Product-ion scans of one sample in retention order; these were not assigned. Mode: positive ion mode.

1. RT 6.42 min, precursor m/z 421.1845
421.186,1.000
403.174,0.129
389.158,0.090
385.165,0.090
375.178,0.087
361.166,0.089
357.171,0.100
343.154,0.115
329.176,0.062
329.139,0.057
325.143,0.081
315.160,0.064
297.149,0.080
283.134,0.065

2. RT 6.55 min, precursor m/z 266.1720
266.171,1.000
266.107,0.148
266.014,0.195
265.158,0.009
265.122,0.006
265.101,0.028

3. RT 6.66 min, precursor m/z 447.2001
429.189,1.000
415.176,0.490
415.137,0.434
403.209,0.460
401.199,0.536
387.180,0.681
383.183,0.582
369.172,0.749
351.160,0.488
341.175,0.764
341.138,0.460
327.160,0.525
323.164,0.501
295.134,0.467

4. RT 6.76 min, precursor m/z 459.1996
459.203,1.000
441.238,0.054
441.185,0.084
427.175,0.049
415.211,0.036
399.178,0.064
395.185,0.056
381.208,0.042
381.169,0.048
367.190,0.042
353.175,0.054
339.160,0.037
335.165,0.038
321.148,0.040

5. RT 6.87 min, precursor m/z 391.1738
391.176,1.000
373.207,0.087
373.166,0.115
359.149,0.077
355.155,0.049
345.172,0.069
331.155,0.096
327.161,0.075
313.144,0.069
299.165,0.048
299.132,0.048
285.149,0.063
271.132,0.046
149.023,0.107

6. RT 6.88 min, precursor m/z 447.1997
447.205,1.000
429.189,0.111
415.175,0.055
411.253,0.082
403.173,0.048
401.195,0.065
387.182,0.067
383.183,0.057
369.171,0.059
351.160,0.050
341.176,0.062
323.163,0.055
309.146,0.058
165.047,0.105

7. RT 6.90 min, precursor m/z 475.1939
475.190,1.000
457.231,0.065
457.186,0.066
431.207,0.039
429.231,0.045
411.218,0.044
397.165,0.041
379.156,0.035
355.156,0.045
247.146,0.036
203.107,0.037
165.091,0.042
135.117,0.035
133.101,0.050

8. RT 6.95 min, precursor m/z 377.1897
377.190,0.539
359.181,0.061
299.163,0.020
279.079,0.054
165.047,1.000

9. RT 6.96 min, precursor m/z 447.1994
447.204,1.000
429.239,0.054
429.187,0.094
415.171,0.062
411.180,0.047
403.166,0.060
401.192,0.050
387.183,0.056
369.169,0.065
351.160,0.051
341.174,0.050
323.164,0.047
309.148,0.049
165.046,0.075

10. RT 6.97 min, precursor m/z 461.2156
461.218,1.000
443.207,0.110
429.198,0.078
417.228,0.073
417.191,0.070
401.198,0.068
397.202,0.073
383.179,0.086
369.171,0.060
365.176,0.063
355.191,0.079
341.140,0.066
337.178,0.077
323.164,0.077

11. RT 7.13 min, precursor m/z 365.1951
347.186,1.000
319.194,0.505
315.157,0.517
305.136,0.638
301.179,0.504
301.140,0.573
287.163,0.576
287.127,0.652
259.131,0.655
245.114,0.513
217.122,0.487
195.123,0.715
133.085,0.705
89.059,0.886

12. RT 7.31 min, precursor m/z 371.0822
371.082,1.000
353.210,0.017
353.174,0.037
327.157,0.013
325.179,0.029
325.143,0.012
311.163,0.025
311.127,0.019
307.168,0.014
297.185,0.013
297.147,0.018
293.154,0.018
283.168,0.019
265.122,0.012

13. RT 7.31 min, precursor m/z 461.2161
443.205,1.000
429.154,0.490
425.196,0.480
417.188,0.604
415.208,0.640
401.196,0.439
383.184,0.551
369.169,0.519
355.190,0.434
337.179,0.476
337.142,0.508
269.152,0.447
165.047,0.570
109.064,0.420

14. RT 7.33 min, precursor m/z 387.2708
387.270,1.000
369.207,0.030
369.170,0.051
355.155,0.020
343.188,0.019
341.211,0.022
341.175,0.046
327.160,0.037
323.164,0.023
309.149,0.021
295.170,0.020
281.154,0.025
267.137,0.024
253.124,0.017

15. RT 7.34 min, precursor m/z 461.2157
443.203,1.000
417.191,0.505
415.252,0.394
415.211,0.600
401.197,0.386
399.216,0.521
383.185,0.682
379.192,0.414
369.172,0.444
355.192,0.449
355.154,0.392
165.047,0.476
133.101,0.437
121.101,0.390

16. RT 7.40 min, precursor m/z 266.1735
251.137,0.525
251.105,0.787
242.014,1.000
238.132,0.525
223.110,0.636
160.826,0.455
153.069,0.441
142.132,0.492
124.056,0.520
114.090,0.845
78.884,0.455
76.948,0.448
72.942,0.427
54.062,0.417

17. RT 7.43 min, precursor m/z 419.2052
401.200,0.987
387.179,0.610
383.184,0.587
375.175,0.696
373.204,0.739
359.149,0.619
355.189,0.679
345.169,0.504
341.174,1.000
327.159,0.641
323.162,0.490
313.178,0.550
313.142,0.542
271.132,0.511

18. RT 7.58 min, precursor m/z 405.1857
405.185,0.813
387.174,0.085
377.188,0.118
359.182,0.025
221.074,1.000
165.048,0.365
164.040,0.057

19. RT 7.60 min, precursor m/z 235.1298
235.224,0.042
235.130,1.000
235.054,0.323
234.221,0.135
234.042,0.007

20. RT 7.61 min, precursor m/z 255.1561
255.155,1.000
237.127,0.057
227.143,0.092
227.105,0.088
223.097,0.032
213.127,0.058
213.090,0.048
211.112,0.042
209.131,0.074
209.097,0.037
199.112,0.033
199.075,0.029
195.116,0.056
167.070,0.036

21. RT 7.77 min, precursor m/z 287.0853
287.085,1.000
187.009,0.013
100.075,0.022

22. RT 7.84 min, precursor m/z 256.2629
256.263,1.000
236.026,0.009
208.030,0.009

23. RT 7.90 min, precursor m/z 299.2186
299.219,1.000
281.155,0.019
281.118,0.011
271.169,0.014
271.134,0.010
257.152,0.012
253.159,0.016
253.120,0.015
239.142,0.022
239.107,0.017
234.188,0.014
225.165,0.011
225.128,0.014
211.111,0.012

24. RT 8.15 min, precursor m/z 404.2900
404.289,0.312
288.206,1.000
287.204,0.528
286.200,0.284

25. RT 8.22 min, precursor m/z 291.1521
291.155,1.000
263.163,0.982
207.101,0.033
165.048,0.048
164.040,0.024

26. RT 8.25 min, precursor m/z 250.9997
223.112,0.023
174.992,0.070
140.011,0.031
116.994,0.103
98.984,1.000

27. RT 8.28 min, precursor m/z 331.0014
313.179,0.044
285.184,0.032
271.168,0.023
176.989,0.156
174.991,0.086
165.047,0.037
140.010,0.028
116.994,0.100
100.988,0.028
98.984,1.000

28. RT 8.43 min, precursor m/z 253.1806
253.178,0.325
225.147,0.066
197.117,1.000
179.106,0.025
95.049,0.031

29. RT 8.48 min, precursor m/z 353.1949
353.194,1.000
293.154,0.015
243.119,0.084
199.130,0.760
195.062,0.020
164.040,0.019

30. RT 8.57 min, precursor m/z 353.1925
353.192,1.000
200.133,0.038
199.130,0.800
195.062,0.035
181.119,0.025

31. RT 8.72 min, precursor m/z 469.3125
469.312,1.000
261.130,0.014
260.118,0.029
259.115,0.320
215.088,0.034

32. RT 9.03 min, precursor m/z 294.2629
276.167,1.000
258.158,0.363
248.173,0.936
230.162,0.565
209.917,0.208
179.976,0.227
150.100,0.256
136.010,0.210
133.834,0.188
112.125,0.185
78.915,0.232
56.922,0.197

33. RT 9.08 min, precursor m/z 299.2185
299.349,0.043
299.218,1.000
298.346,0.106

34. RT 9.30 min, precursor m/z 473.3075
473.307,1.000
455.279,0.007
327.249,0.133
109.100,0.006

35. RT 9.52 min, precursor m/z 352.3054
334.180,0.339
328.281,0.288
313.223,1.000
294.313,0.527
294.149,0.758
284.159,0.296
269.132,0.294
252.195,0.332
219.749,0.288
218.103,0.514
135.997,0.297
125.875,0.307
99.047,0.303
83.873,0.355

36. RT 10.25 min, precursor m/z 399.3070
399.309,1.000
399.269,0.230

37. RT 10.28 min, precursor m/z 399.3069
399.308,1.000
399.269,0.112

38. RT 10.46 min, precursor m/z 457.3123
457.314,1.000
421.292,0.011
327.251,0.010

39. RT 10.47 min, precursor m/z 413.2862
413.286,1.000

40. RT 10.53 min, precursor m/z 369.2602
369.260,1.000

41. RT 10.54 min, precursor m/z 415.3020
415.301,1.000
111.044,0.006

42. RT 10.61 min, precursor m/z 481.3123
481.313,0.522
329.256,0.038
328.253,0.390
327.250,1.000

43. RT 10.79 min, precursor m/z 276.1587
276.236,0.053
276.158,1.000
276.093,0.413
275.999,0.123
275.080,0.037

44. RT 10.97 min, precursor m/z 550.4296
550.428,1.000
543.196,0.113
384.972,0.104
362.122,0.113
312.684,0.101
287.206,0.097
237.290,0.101
233.161,0.110
229.142,0.117
205.757,0.098
200.800,0.125
141.137,0.104
131.963,0.098
63.908,0.097

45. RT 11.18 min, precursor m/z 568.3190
544.411,0.123
510.840,0.128
372.278,0.693
371.276,1.000
327.250,0.390
314.792,0.132
310.310,0.137
296.755,0.116
211.830,0.117
181.135,0.127
88.055,0.196
71.997,0.120
65.957,0.114

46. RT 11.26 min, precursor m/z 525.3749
525.371,1.000
328.253,0.008
327.249,0.011

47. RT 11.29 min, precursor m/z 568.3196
527.696,0.329
444.393,0.376
415.206,0.388
328.255,0.604
327.251,1.000
279.752,0.327
169.163,0.316
158.806,0.335
156.993,0.315
155.877,0.317
119.027,0.306
114.138,0.323
61.925,0.386
57.894,0.285

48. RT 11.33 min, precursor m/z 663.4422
663.440,1.000
608.383,0.016
607.378,0.034
606.377,0.010
537.374,0.063
371.277,0.020
353.267,0.006
327.250,0.009

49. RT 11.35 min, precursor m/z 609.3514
609.346,1.000
573.367,0.007
480.343,0.007
371.276,0.018
355.243,0.013
328.253,0.007
327.249,0.058
283.225,0.009
227.200,0.007
171.138,0.006

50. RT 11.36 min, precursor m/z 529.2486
529.246,0.073
449.322,1.000
327.249,0.030

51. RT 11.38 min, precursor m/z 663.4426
663.442,1.000
608.382,0.019
607.379,0.037
606.372,0.010
537.375,0.006

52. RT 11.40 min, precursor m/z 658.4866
523.376,0.096
371.277,0.118
337.199,0.160
328.256,0.058
327.247,0.244
293.174,0.393
281.137,0.105
265.178,0.062
264.733,0.061
237.111,1.000
209.115,0.164
199.050,0.059
75.095,0.056
59.975,0.077

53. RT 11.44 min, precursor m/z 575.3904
575.389,1.000
520.330,0.021
519.327,0.052
518.318,0.005
449.321,0.010

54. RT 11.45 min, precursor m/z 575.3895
575.389,1.000
521.333,0.006
520.330,0.030
519.327,0.057
518.318,0.006
449.322,0.011

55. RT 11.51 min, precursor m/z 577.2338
463.333,1.000
462.329,0.748
451.327,0.511
450.325,0.447
448.309,0.477
447.307,0.400
420.279,0.206
419.276,0.175
384.244,0.138
383.240,0.152
355.246,0.096
327.250,0.108
284.229,0.111
283.222,0.216

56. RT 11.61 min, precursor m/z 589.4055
589.404,1.000
553.410,0.011
533.347,0.006
507.370,0.007
371.282,0.006
329.133,0.006
327.248,0.028
299.219,0.005
297.203,0.127
283.224,0.021
195.138,0.006
89.060,0.006

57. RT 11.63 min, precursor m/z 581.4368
581.437,1.000
545.373,0.006
454.361,0.005
437.324,0.008
371.277,0.008
328.254,0.008
327.249,0.029
283.224,0.008

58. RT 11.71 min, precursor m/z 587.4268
587.426,1.000

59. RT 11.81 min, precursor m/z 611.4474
611.447,1.000
371.276,0.015
327.250,0.008
283.222,0.006

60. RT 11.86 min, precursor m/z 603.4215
603.420,1.000
549.364,0.025
548.362,0.220
547.358,0.671
327.249,0.014

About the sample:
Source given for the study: environmental samples
Acquired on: Q Exactive
Setting: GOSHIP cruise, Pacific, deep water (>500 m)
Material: deep seawater dissolved organic matter
Study: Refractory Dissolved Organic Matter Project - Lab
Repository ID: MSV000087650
